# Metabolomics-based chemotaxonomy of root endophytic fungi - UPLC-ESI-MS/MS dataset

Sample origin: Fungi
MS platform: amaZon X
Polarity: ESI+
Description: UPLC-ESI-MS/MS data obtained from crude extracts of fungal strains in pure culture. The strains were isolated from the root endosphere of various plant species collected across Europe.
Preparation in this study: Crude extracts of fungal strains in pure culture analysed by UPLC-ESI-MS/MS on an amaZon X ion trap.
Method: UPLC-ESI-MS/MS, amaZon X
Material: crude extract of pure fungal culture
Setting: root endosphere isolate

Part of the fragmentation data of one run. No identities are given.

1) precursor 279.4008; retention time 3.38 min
mz,intensity
133.112,235
148.990,700
155.147,235
178.099,358
204.113,537
208.164,231
219.048,999
220.017,501
222.178,362
232.959,196
233.958,203
234.969,240
237.918,315
245.132,525
250.084,219
251.234,243
262.181,603
263.170,321

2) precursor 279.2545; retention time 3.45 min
mz,intensity
145.084,214
147.147,468
157.915,213
171.053,194
173.013,290
180.023,525
208.144,320
218.124,468
219.053,999
219.977,479
224.279,200
232.025,469
234.921,402
243.272,281
260.305,258
261.210,342
262.065,385
263.209,298

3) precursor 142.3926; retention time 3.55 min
mz,intensity
100.039,823
113.054,999
114.031,40

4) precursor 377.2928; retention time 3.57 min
mz,intensity
155.139,100
157.066,144
159.106,152
171.141,101
196.096,65
197.085,134
209.171,69
223.048,71
251.133,999
252.125,140
253.149,205
277.974,104
293.169,194
296.081,71
297.295,82
307.305,68
330.015,76
358.982,84

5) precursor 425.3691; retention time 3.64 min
mz,intensity
138.063,98
170.074,137
238.119,110
256.147,149
265.139,65
307.109,27
389.192,68
390.156,32
407.200,999
408.163,236
409.224,33

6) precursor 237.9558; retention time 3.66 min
mz,intensity
127.116,141
156.116,53
161.147,73
164.053,58
177.958,41
179.022,41
185.029,40
190.874,49
192.025,170
195.094,135
206.044,999
207.030,61
208.992,39
214.928,59
215.749,63
217.897,51
218.919,46
219.231,142

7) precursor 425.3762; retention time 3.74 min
mz,intensity
138.084,131
170.062,137
238.037,140
256.069,45
265.119,38
291.075,59
337.228,38
338.170,88
365.185,33
365.892,43
380.166,32
389.211,55
397.064,54
406.113,33
407.197,999
408.115,208
409.147,54
417.803,36

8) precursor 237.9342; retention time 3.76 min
mz,intensity
109.084,86
134.084,105
139.147,82
149.176,87
150.022,127
190.994,147
191.899,97
192.121,106
194.999,78
201.097,136
206.046,999
207.037,114
211.141,97
214.024,92
218.111,77
219.070,423
220.037,287
229.147,81

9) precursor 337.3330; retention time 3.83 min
mz,intensity
115.116,67
143.038,230
144.034,38
189.018,730
190.100,123
193.063,43
203.097,62
205.095,999
206.082,112
221.045,144
231.046,266
231.184,54
231.993,31
249.048,310
267.033,910
268.050,118
319.094,54
321.132,54

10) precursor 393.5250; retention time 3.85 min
mz,intensity
167.010,66
199.038,65
211.082,88
229.141,56
251.099,161
253.134,63
267.153,245
268.156,999
269.159,368
283.178,66
309.218,82
335.136,69
345.977,49
348.049,53
375.265,88
376.285,166
377.346,70
378.696,76

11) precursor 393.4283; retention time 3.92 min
mz,intensity
199.173,57
211.109,94
225.218,49
227.144,65
249.135,44
251.145,108
267.185,257
268.164,999
269.155,265
283.177,113
309.100,57
335.227,163
337.203,51
374.155,49
375.295,70
376.060,62
376.283,122
377.255,61

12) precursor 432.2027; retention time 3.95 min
mz,intensity
184.104,52
216.052,60
241.053,26
249.080,43
310.143,26
331.925,26
335.020,27
349.744,38
369.173,30
387.191,29
395.054,27
403.103,999
404.152,124
412.989,26
413.995,26
415.198,809
415.761,29
416.218,179

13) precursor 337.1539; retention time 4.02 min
mz,intensity
115.130,62
143.062,337
189.049,691
190.014,106
203.020,73
205.073,999
206.080,169
221.072,165
222.065,50
231.031,267
249.041,294
250.063,61
267.056,911
268.064,112
276.982,52
295.876,52
303.296,50
319.126,88

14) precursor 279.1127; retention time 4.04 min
mz,intensity
149.012,724
151.084,361
153.992,174
166.928,153
201.090,480
218.963,999
219.262,250
220.115,249
230.094,234
231.053,178
233.868,185
234.977,374
243.116,212
247.085,187
259.885,274
261.090,225
262.961,163
267.928,201

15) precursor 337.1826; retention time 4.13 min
mz,intensity
115.075,58
143.035,354
144.074,65
189.038,999
190.021,90
193.138,49
203.122,53
205.054,999
206.087,130
221.083,113
222.151,33
231.023,275
232.003,84
249.059,500
249.988,34
267.074,876
268.011,146
319.053,45

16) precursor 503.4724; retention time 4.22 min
mz,intensity
177.105,999
221.108,394
265.108,393
283.128,286
293.872,142
309.165,248
376.014,176
397.096,146
415.138,263
416.254,151
441.168,182
444.175,193
459.255,613
484.206,153
485.255,521
486.013,151
486.254,144
487.180,206

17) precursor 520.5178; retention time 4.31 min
mz,intensity
335.089,33
336.026,43
337.020,46
394.066,36
411.085,34
421.989,46
427.052,34
429.989,33
459.067,33
473.157,44
475.075,33
486.192,91
487.117,56
501.080,104
502.121,91
503.208,999
504.193,281
505.179,42

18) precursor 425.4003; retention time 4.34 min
mz,intensity
282.922,33
284.892,23
290.019,26
291.097,48
310.108,26
314.147,25
334.133,28
338.181,27
362.873,27
382.970,116
383.999,30
384.833,27
389.143,39
405.994,52
407.158,999
407.866,28
408.144,232
409.173,121

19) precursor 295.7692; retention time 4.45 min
mz,intensity
142.071,546
153.082,121
154.050,375
168.072,138
180.057,471
182.085,102
187.023,85
198.058,228
220.041,118
229.086,96
234.111,138
246.043,91
248.051,108
260.111,280
264.123,155
276.070,999
277.087,161
278.118,351

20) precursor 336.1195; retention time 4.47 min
mz,intensity
143.047,417
162.039,129
189.033,707
189.970,175
205.074,999
221.119,140
231.026,208
249.058,340
267.046,684
285.978,175
287.058,126
288.120,206
304.100,236
305.022,148
306.088,907
307.041,145
317.283,61
319.082,95

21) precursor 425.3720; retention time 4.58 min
mz,intensity
138.058,106
170.091,120
237.737,39
238.125,87
239.172,22
250.114,24
256.133,95
257.086,23
265.107,72
291.104,26
307.105,20
389.183,85
390.171,47
407.174,999
408.158,219
409.182,42

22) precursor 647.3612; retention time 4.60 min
mz,intensity
334.071,584
389.887,338
507.025,465
518.962,427
542.057,306
557.020,354
559.987,328
583.891,292
600.885,411
607.771,339
611.160,287
622.397,311
626.658,607
628.071,999
629.011,756
629.451,393
630.048,657
636.380,350

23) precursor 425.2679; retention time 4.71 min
mz,intensity
137.167,56
163.088,51
170.029,92
237.149,62
250.058,91
291.098,102
292.116,53
338.048,62
365.103,52
389.138,151
397.695,74
400.990,57
406.129,191
406.810,119
407.131,999
407.929,121
408.199,231
408.928,64

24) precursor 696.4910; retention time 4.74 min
mz,intensity
336.119,105
359.170,92
367.051,53
384.086,191
605.032,43
605.968,48
629.937,45
633.071,57
633.953,43
635.360,65
648.984,68
661.495,48
677.953,61
678.279,53
678.787,100
679.302,999
680.246,361
682.913,50

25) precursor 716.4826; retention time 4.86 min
mz,intensity
354.162,277
380.931,109
384.160,892
385.099,134
420.907,115
424.956,132
439.067,125
441.804,118
442.968,148
459.891,536
460.936,104
495.929,125
593.172,102
680.229,460
698.165,999
698.869,185
699.178,465
700.126,158

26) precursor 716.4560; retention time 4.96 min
mz,intensity
384.173,64
420.912,39
424.954,100
437.895,44
442.946,51
548.037,125
580.063,89
581.009,42
591.936,44
598.055,45
654.124,69
680.117,614
681.154,224
682.138,55
696.135,77
698.140,999
699.082,270
699.244,87

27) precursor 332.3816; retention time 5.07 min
mz,intensity
180.089,101
196.048,56
214.043,55
296.110,999
297.122,170
313.253,33
314.050,114
315.081,21

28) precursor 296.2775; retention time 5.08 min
mz,intensity
124.110,31
125.133,55
137.093,31
154.044,999
155.087,54
169.930,30
172.005,114
180.125,36
184.049,217
185.075,30
192.017,87
208.030,71
246.043,84
247.118,64
254.142,36
265.007,45
278.081,110
279.091,24

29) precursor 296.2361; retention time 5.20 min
mz,intensity
148.141,66
151.054,54
154.058,999
163.098,99
168.007,98
172.046,131
184.034,451
192.025,126
196.041,53
208.074,185
246.169,84
249.106,64
254.134,70
264.951,54
267.187,66
277.186,208
278.115,158
279.132,100

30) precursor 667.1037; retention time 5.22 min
mz,intensity
308.195,409
334.109,402
336.111,999
537.092,786
552.277,450
570.150,470
603.166,591
604.143,540
609.219,390
620.030,466
622.080,533
631.085,735
634.018,512
647.201,414
648.372,401
648.878,482
649.169,527
650.023,590
